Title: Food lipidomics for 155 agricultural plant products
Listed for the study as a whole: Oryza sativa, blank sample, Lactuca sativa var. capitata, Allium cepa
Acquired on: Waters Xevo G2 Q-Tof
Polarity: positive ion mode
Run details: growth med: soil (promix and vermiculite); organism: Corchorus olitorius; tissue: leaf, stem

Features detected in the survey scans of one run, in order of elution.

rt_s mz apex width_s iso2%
351 952.7297 6.7e2 9 -
351 712.6907 6.0e2 12 -
351 802.6058 5.9e2 11 -
353 149.0262 8.7e2 14 -
353 1058.7292 8.1e2 8 -
353 155.1166 6.7e2 15 -
353 171.1487 6.6e2 21 -
353 573.4870 5.3e2 24 -
353 954.7429 5.0e2 9 -
353 936.5917 3.9e2 6 -
355 954.7541 9.3e2 9 -
355 692.5174 6.2e2 13 -
355 427.3807 3.8e2 10 -
356 826.6588 1.2e3 14 -
356 784.5892 1.0e3 9 -
356 688.6161 9.7e2 8 -
356 902.5408 8.5e2 6 -
357 869.6792 1.2e3 17 -
357 536.4329 1.2e3 9 -
357 889.5229 9.6e2 14 -
357 710.4784 9.0e2 16 -
357 888.5276 7.3e2 9 -
357 786.5799 5.8e2 21 -
357 763.6797 5.4e2 11 -
357 813.6501 4.4e2 8 -
359 862.6626 1.0e3 8 -
359 554.4500 8.7e2 13 -
359 784.5519 7.6e2 23 -
359 889.4962 6.5e2 10 -
359 781.5634 4.6e2 33 -
361 887.7491 1.3e3 9 -
361 749.5994 7.8e2 12 -
361 407.2797 7.1e2 8 -
361 783.5563 6.6e2 27 -
361 692.5232 6.6e2 8 -
361 448.8360 5.2e2 10 -
361 764.5893 3.6e2 16 -
363 712.4915 1.4e3 40 -
363 868.6677 1.2e3 11 -
363 611.4848 8.2e2 10 -
363 812.6116 5.3e2 23 -
365 825.6949 1.3e3 18 -
365 823.6363 1.1e3 16 -
365 692.5067 6.0e2 24 -
365 817.6273 4.9e2 19 -
365 845.6219 4.7e2 22 -
365 884.7068 4.0e2 17 -
365 817.6607 4.0e2 13 -
367 870.5744 1.4e3 17 -
367 1055.8043 1.3e3 17 -
367 363.2667 1.1e3 8 -
367 190.9576 9.4e2 34 -
367 747.6850 6.9e2 14 -
367 549.4932 3.6e2 24 -
369 816.6408 1.0e3 14 -
369 871.2687 9.1e2 13 -
369 718.5276 6.0e2 10 -
369 872.1934 5.9e2 13 -
371 764.6384 1.3e3 18 -
371 1054.8319 6.9e2 16 -
371 871.9329 6.8e2 17 -
371 852.6936 6.5e2 12 -
373 797.6666 1.3e3 14 -
373 796.6639 8.9e2 12 -
373 811.6832 8.4e2 12 -
373 898.7380 7.5e2 24 -
373 788.6119 7.4e2 22 -
373 787.6013 6.5e2 26 -
375 902.7653 1.5e3 8 -
375 1048.8122 1.5e3 10 -
375 535.4351 1.1e3 16 -
375 757.5414 6.1e2 17 -
375 671.4689 6.1e2 34 -
375 785.6041 6.1e2 8 -
375 692.5191 6.0e2 14 -
375 759.5499 6.0e2 16 -
375 873.6913 3.7e2 11 -
375 944.7334 3.4e2 10 -
377 858.5567 1.3e3 8 -
377 715.5273 4.9e2 19 -
377 207.1574 3.6e2 21 -
379 716.5172 1.2e3 23 -
379 170.1299 1.1e3 22 -
379 800.7076 6.8e2 15 -
379 673.4758 5.2e2 16 -
379 553.3575 4.2e2 12 -
379 909.5185 3.7e2 17 -
380 756.5493 1.2e3 13 -
380 1004.7976 1.0e3 6 -
380 461.3731 4.4e2 21 -
380 760.6069 4.3e2 12 -
382 780.5454 9.6e2 8 -
382 886.8043 8.5e2 8 -
382 1460.9596 3.9e2 7 -
383 713.6903 1.2e3 5 -
383 885.8032 7.3e2 7 -
383 761.5856 5.6e2 4 -
383 844.6056 4.8e2 9 -
384 747.6087 1.5e3 11 -
384 1058.8305 3.7e2 9 -
384 219.1801 3.6e2 9 -
385 737.4843 1.5e3 7 -
385 782.5617 1.4e3 11 -
385 1056.8052 1.2e3 9 -
385 536.4362 7.8e2 12 -
385 834.2511 5.5e2 5 -
385 1057.8400 5.1e2 7 -
385 1461.9936 4.9e2 13 -
385 799.6287 4.2e2 9 -
385 632.6029 4.0e2 8 -
386 868.7964 1.5e3 7 -
386 791.4769 1.1e3 6 -
386 183.1533 4.5e2 18 -
386 909.8189 4.5e2 8 -
386 427.3759 4.4e2 13 -
386 151.1225 4.3e2 18 -
386 188.9632 4.2e2 7 -
387 759.5716 1.4e3 6 -
387 714.5163 1.3e3 8 -
387 868.7890 1.1e3 8 -
387 910.8333 8.9e2 5 -
387 1058.8123 6.7e2 8 -
387 875.5284 6.5e2 11 -
387 957.6652 4.4e2 5 -
387 156.1365 3.9e2 13 -
387 279.1570 3.6e2 10 -
388 749.6108 1.3e3 6 -
388 557.4908 1.1e3 8 -
388 1322.9822 9.2e2 6 -
388 614.5709 5.8e2 8 -
388 884.7023 5.6e2 8 -
388 789.4587 4.9e2 7 -
388 170.1546 3.8e2 19 -
389 750.6377 1.6e3 5 -
389 816.7443 1.4e3 11 -
389 712.4827 8.8e2 6 -
389 631.5285 8.6e2 4 -
389 1327.9177 3.8e2 7 -
390 884.7904 8.8e2 5 -
390 715.5110 5.1e2 11 -
390 760.5924 9.0e2 12 -
390 149.0216 8.2e2 18 -
390 868.6783 5.3e2 6 -
390 783.5663 3.8e2 9 -
391 907.5224 8.9e2 10 -
391 536.4319 8.1e2 8 -
391 689.4738 7.1e2 9 -
391 718.5443 4.8e2 16 -
391 766.6365 4.7e2 12 -
391 139.1209 4.6e2 8 -
391 142.1222 3.6e2 11 -
391 882.6866 3.5e2 11 -
392 1322.9628 1.1e3 9 -
392 825.6853 6.8e2 7 -
392 747.5958 6.4e2 11 -
392 788.6039 5.0e2 13 -
392 905.7717 4.1e2 6 -
392 787.6038 3.7e2 15 -
393 874.5753 1.1e3 12 -
393 895.5471 5.6e2 13 -
393 815.7680 4.6e2 9 -
393 906.5725 4.2e2 6 -
394 903.5417 1.4e3 5 -
394 780.6356 1.2e3 5 -
394 765.6127 9.5e2 9 -
394 874.5138 8.1e2 6 -
394 650.6239 7.2e2 7 -
394 873.7264 7.0e2 9 -
394 692.5288 6.6e2 12 -
394 825.6965 5.5e2 13 -
394 797.6593 4.7e2 5 -
394 845.6824 3.5e2 8 -
395 691.5132 1.2e3 9 -
395 812.6606 1.2e3 8 -
395 199.1683 6.6e2 6 -
395 183.1496 5.3e2 10 -
395 710.4779 4.7e2 12 -
395 413.8024 4.2e2 7 -
397 147.9298 9.5e2 50 -
397 552.5690 6.4e2 6 -
397 844.6236 4.3e2 8 -
397 673.4822 4.1e2 7 -
397 717.5295 3.6e2 20 -
397 691.4981 3.5e2 8 -
398 1336.9868 1.5e3 8 -
398 870.6872 1.2e3 8 -
398 1032.8214 1.2e3 6 -
398 567.5365 1.1e3 4 -
398 190.9571 8.2e2 8 -
398 695.4707 7.2e2 6 -
398 1033.8080 6.9e2 6 -
398 630.5737 6.3e2 8 -
398 796.6399 6.2e2 6 -
398 844.6823 6.1e2 7 -
398 823.6682 5.3e2 7 -
398 892.5505 4.7e2 10 -
398 754.7369 4.4e2 6 -
398 536.4424 3.4e2 10 -
399 786.6051 6.7e2 8 -
399 1032.7908 5.2e2 7 -
400 397.3834 8.3e2 9 -
400 398.3871 4.6e2 5 -
400 544.5460 4.1e2 7 -
400 413.7952 3.7e2 7 -
400 756.5579 8.9e2 12 -
400 301.2202 4.0e2 9 -
400 778.5486 3.9e2 4 -
401 155.1168 8.5e2 5 -
401 780.5556 8.0e2 13 -
401 1341.9533 7.7e2 2 -
401 846.6977 6.1e2 7 -
401 552.5470 5.0e2 5 -
401 902.7722 4.4e2 3 -
401 709.6910 3.9e2 6 -
401 392.2810 3.4e2 12 -
401 170.1261 1.0e3 12 -
401 712.4911 9.8e2 13 -
401 888.7632 6.7e2 8 -
401 866.6965 6.3e2 5 -
401 759.5442 6.1e2 3 -
401 759.5848 5.7e2 9 -
401 158.1514 5.6e2 2 -
401 718.5262 5.4e2 4 -
401 338.3399 5.3e2 18 -
401 129.1032 4.1e2 17 -
401 551.4235 3.5e2 4 -
401 909.8183 3.5e2 8 -
402 888.7363 7.8e2 3 -
402 114.0912 6.2e2 23 -
402 784.5596 5.9e2 4 -
402 563.5400 4.0e2 3 -
402 756.5481 1.3e3 2 -
402 887.7460 1.0e3 4 -
402 151.1229 7.3e2 1 -
402 783.5706 6.1e2 2 -
402 892.5370 5.4e2 5 -
402 338.3449 5.0e2 5 -
402 171.1451 4.3e2 5 -
402 692.5205 4.2e2 4 -
402 693.4518 3.8e2 3 -
402 891.7194 3.4e2 3 -
402 910.8230 6.2e2 4 -
402 929.7911 5.0e2 3 -
402 865.6869 4.2e2 2 -
402 908.5180 3.6e2 22 -
402 1061.8453 3.5e2 3 -
402 928.7717 3.4e2 2 -
403 929.6164 8.0e2 4 -
403 1058.8167 6.2e2 3 -
403 910.7559 4.2e2 2 -
403 717.5198 3.5e2 4 -
403 750.6107 8.5e2 2 -
403 536.5150 7.0e2 6 -
403 689.4909 6.1e2 4 -
403 739.6950 4.8e2 1 -
403 450.3571 4.1e2 2 -
403 147.9320 1.0e3 80 -
403 188.9580 7.7e2 17 -
403 784.5853 7.3e2 2 -
403 536.5037 6.4e2 9 -
403 815.7485 6.2e2 4 -
403 139.1248 4.9e2 2 -
403 765.6173 4.8e2 1 -
403 142.1240 4.4e2 4 -
404 756.5584 9.1e2 1 -
404 887.7608 7.7e2 7 -
404 1058.8446 7.2e2 4 -
404 786.5863 6.2e2 2 -
404 930.6244 5.4e2 3 -
404 695.4672 4.7e2 3 -
404 646.6154 4.7e2 2 -
404 1059.8006 3.6e2 1 -
404 697.4881 3.6e2 2 -
404 714.5063 1.6e3 4 -
404 716.5342 9.0e2 3 -
404 751.6313 8.8e2 3 -
404 782.5725 8.6e2 2 -
404 156.1345 5.3e2 1 -
404 930.6341 4.2e2 6 -
404 207.1598 3.7e2 2 -
404 740.6993 3.6e2 2 -
404 594.4623 3.6e2 2 -
404 690.5028 1.6e3 5 -
404 712.5002 8.2e2 2 -
404 716.5194 8.0e2 4 -
404 644.6010 4.8e2 2 -
404 816.7467 4.4e2 7 -
404 761.5740 3.8e2 1 -
404 151.1189 3.8e2 5 -
405 691.5209 6.7e2 4 -
405 907.5440 4.0e2 3 -
405 873.7150 8.0e2 5 -
405 910.8074 6.7e2 3 -
405 783.5828 5.0e2 4 -
405 199.1666 4.6e2 1 -
405 1447.9696 4.2e2 1 -
405 781.5597 4.1e2 5 -
405 899.7351 3.4e2 1 -
405 883.7027 1.3e3 4 -
405 884.7118 1.1e3 7 -
405 142.1210 5.2e2 2 -
405 785.5802 3.7e2 5 -
405 856.6905 3.5e2 4 -
406 552.4154 8.4e2 3 -
406 907.5230 5.1e2 3 -
406 171.1477 4.7e2 4 -
406 392.2848 4.0e2 4 -
406 582.4712 3.5e2 2 -
406 1352.0072 9.5e2 3 -
406 183.1501 6.1e2 8 -
406 279.1554 4.3e2 7 -
406 1353.0382 3.9e2 2 -
406 807.6780 3.7e2 2 -
406 740.6741 3.6e2 3 -
406 908.6760 8.9e2 5 -
406 171.1458 5.0e2 10 -
406 766.6293 4.7e2 3 -
406 909.6521 3.9e2 2 -
406 149.0226 1.2e3 6 -
406 803.7487 6.4e2 4 -
406 757.5648 5.2e2 12 -
406 1355.9476 4.8e2 2 -
406 689.5067 4.4e2 2 -
406 807.6970 4.3e2 2 -
406 535.4130 4.3e2 3 -
406 594.4780 4.1e2 7 -
406 885.5515 4.1e2 2 -
407 760.5813 1.0e3 4 -
407 1356.9704 7.6e2 2 -
407 139.1219 4.2e2 3 -
407 1052.8101 4.0e2 4 -
407 413.8007 3.7e2 2 -
407 670.6354 1.3e3 4 -
407 759.5718 1.1e3 18 -
407 784.5873 1.0e3 2 -
407 552.5331 8.5e2 13 -
407 720.6560 5.9e2 5 -
407 712.6689 5.9e2 3 -
407 338.3373 5.4e2 4 -
407 761.6016 3.9e2 3 -
407 815.7191 3.7e2 2 -
407 712.4918 1.4e3 5 -
407 391.2801 1.3e3 1 -
407 802.7422 9.2e2 5 -
407 909.5177 4.8e2 2 -
407 207.1636 4.7e2 2 -
407 788.6287 4.1e2 4 -
407 427.3890 3.6e2 4 -
407 767.7065 1.1e3 5 -
407 712.6846 5.8e2 4 -
407 558.5266 5.5e2 3 -
407 137.1058 4.5e2 6 -
407 718.5439 4.4e2 4 -
407 580.4526 3.9e2 3 -
407 693.4434 3.8e2 3 -
408 768.7144 9.5e2 2 -
408 698.6316 8.3e2 3 -
408 815.7522 6.8e2 3 -
408 891.6284 5.9e2 2 -
408 553.5286 4.1e2 3 -
409 1351.0014 9.7e2 5 -
409 671.6378 8.2e2 5 -
409 671.4608 4.0e2 5 -
409 744.6705 7.6e2 3 -
409 1462.9810 5.9e2 8 -
409 427.3773 4.4e2 7 -
409 1053.8563 3.6e2 2 -
410 689.4972 6.3e2 5 -
410 786.7159 6.3e2 4 -
410 767.6691 6.0e2 4 -
410 580.4703 5.7e2 11 -
410 1052.8387 5.1e2 6 -
410 271.2437 3.7e2 4 -
410 231.2097 3.4e2 5 -
410 893.5373 1.4e3 10 -
410 730.6846 1.1e3 7 -
410 766.6440 9.8e2 10 -
410 683.6409 7.3e2 3 -
410 191.1804 6.7e2 3 -
410 1468.0234 6.4e2 10 -
410 189.1613 6.3e2 6 -
410 745.7045 6.2e2 5 -
410 859.6980 6.1e2 6 -
410 715.5197 5.2e2 5 -
410 580.4599 5.1e2 7 -
410 301.2170 4.7e2 3 -
410 142.1189 3.7e2 3 -
411 470.4909 1.5e3 5 -
411 898.7263 1.1e3 10 -
411 1448.9599 8.4e2 11 -
411 149.1328 7.4e2 2 -
411 409.3832 5.4e2 3 -
411 561.5273 5.3e2 6 -
411 717.4570 5.0e2 6 -
411 757.6903 4.7e2 5 -
411 738.6127 4.4e2 4 -
411 718.5534 3.7e2 6 -
411 341.3179 3.4e2 2 -
411 149.0234 8.4e2 8 -
411 1469.9514 7.6e2 9 -
